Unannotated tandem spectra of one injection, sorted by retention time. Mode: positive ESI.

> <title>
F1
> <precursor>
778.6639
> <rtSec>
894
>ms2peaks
116.144 (4), 193.017 (5), 221.048 (21), 237.045 (5), 461.298 (5), 473.332 (28)
489.330 (3), 491.341 (7), 713.595 (2), 725.615 (10), 731.581 (4), 743.624 (98)
760.652 (3), 761.633 (11), 761.670 (2), 778.660 (100)

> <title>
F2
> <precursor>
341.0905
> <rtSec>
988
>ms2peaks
98.977 (8), 152.061 (42), 280.938 (100)

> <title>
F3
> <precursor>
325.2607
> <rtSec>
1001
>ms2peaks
88.114 (25), 204.946 (5), 222.977 (31), 223.973 (7), 238.154 (8), 264.987 (100)
265.990 (9), 266.982 (6)

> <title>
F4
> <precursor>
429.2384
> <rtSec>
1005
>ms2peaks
88.117 (37), 102.128 (13), 368.895 (100)

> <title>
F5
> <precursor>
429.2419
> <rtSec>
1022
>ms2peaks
88.113 (8), 280.999 (9), 368.895 (3), 368.975 (7), 369.019 (14), 429.243 (100)

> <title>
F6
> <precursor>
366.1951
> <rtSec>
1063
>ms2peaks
88.113 (43), 201.050 (11), 263.018 (9), 279.094 (100), 296.915 (12), 331.958 (2)
348.992 (6), 366.199 (28)

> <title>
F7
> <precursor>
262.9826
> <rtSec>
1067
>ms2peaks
80.951 (5), 101.012 (3), 104.993 (34), 132.136 (3), 143.055 (10), 180.976 (2)
203.036 (2), 203.082 (10), 203.114 (21), 204.940 (6), 262.983 (100)

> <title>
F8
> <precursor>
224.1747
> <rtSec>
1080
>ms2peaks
77.037 (3), 121.070 (3), 122.949 (10), 123.056 (17), 138.968 (21), 140.040 (4)
149.027 (41), 150.027 (48), 151.105 (4), 163.997 (16), 165.046 (4), 165.057 (4)
178.059 (24), 182.090 (12), 182.127 (8), 206.121 (17), 207.160 (13), 224.176 (100)

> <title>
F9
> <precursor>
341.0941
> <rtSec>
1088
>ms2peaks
77.037 (3), 98.986 (7), 114.920 (2), 152.065 (9), 158.901 (11), 214.955 (21)
220.951 (3), 228.883 (6), 265.065 (9), 280.930 (19), 281.009 (12), 296.876 (16)
296.966 (16), 341.094 (100)

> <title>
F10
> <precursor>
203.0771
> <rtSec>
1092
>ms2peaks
83.000 (78), 99.967 (5), 101.009 (95), 101.974 (14), 102.958 (50), 128.952 (15)
142.032 (11), 143.022 (100), 143.056 (84), 161.974 (43), 185.080 (25)

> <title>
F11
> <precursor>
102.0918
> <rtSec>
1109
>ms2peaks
58.069 (6), 60.048 (100), 60.084 (16), 72.081 (3), 74.099 (5), 102.093 (94)

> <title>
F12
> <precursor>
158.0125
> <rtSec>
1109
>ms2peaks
54.985 (12), 57.933 (4), 98.977 (100), 140.003 (50)

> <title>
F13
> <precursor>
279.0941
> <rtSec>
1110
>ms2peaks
98.977 (100), 149.023 (17), 158.998 (78), 159.034 (45), 173.054 (7), 201.043 (18)
219.016 (3), 219.029 (3), 219.073 (3), 260.954 (9), 279.097 (49)

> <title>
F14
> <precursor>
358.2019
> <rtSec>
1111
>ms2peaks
98.974 (6), 149.025 (3), 152.062 (2), 154.940 (2), 165.072 (2), 182.070 (3)
214.951 (6), 229.043 (3), 256.963 (100), 274.979 (4), 298.950 (8), 341.096 (70)

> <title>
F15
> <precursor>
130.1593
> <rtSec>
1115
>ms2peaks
74.097 (11), 88.081 (1), 88.115 (15), 130.160 (100)

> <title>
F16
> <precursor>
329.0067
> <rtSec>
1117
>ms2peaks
80.977 (3), 98.986 (64), 104.991 (7), 174.989 (30), 176.987 (21), 251.003 (3)
253.002 (29), 329.006 (100)

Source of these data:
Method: positive ion mode
Run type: standard
Material: lipid standards
Dataset: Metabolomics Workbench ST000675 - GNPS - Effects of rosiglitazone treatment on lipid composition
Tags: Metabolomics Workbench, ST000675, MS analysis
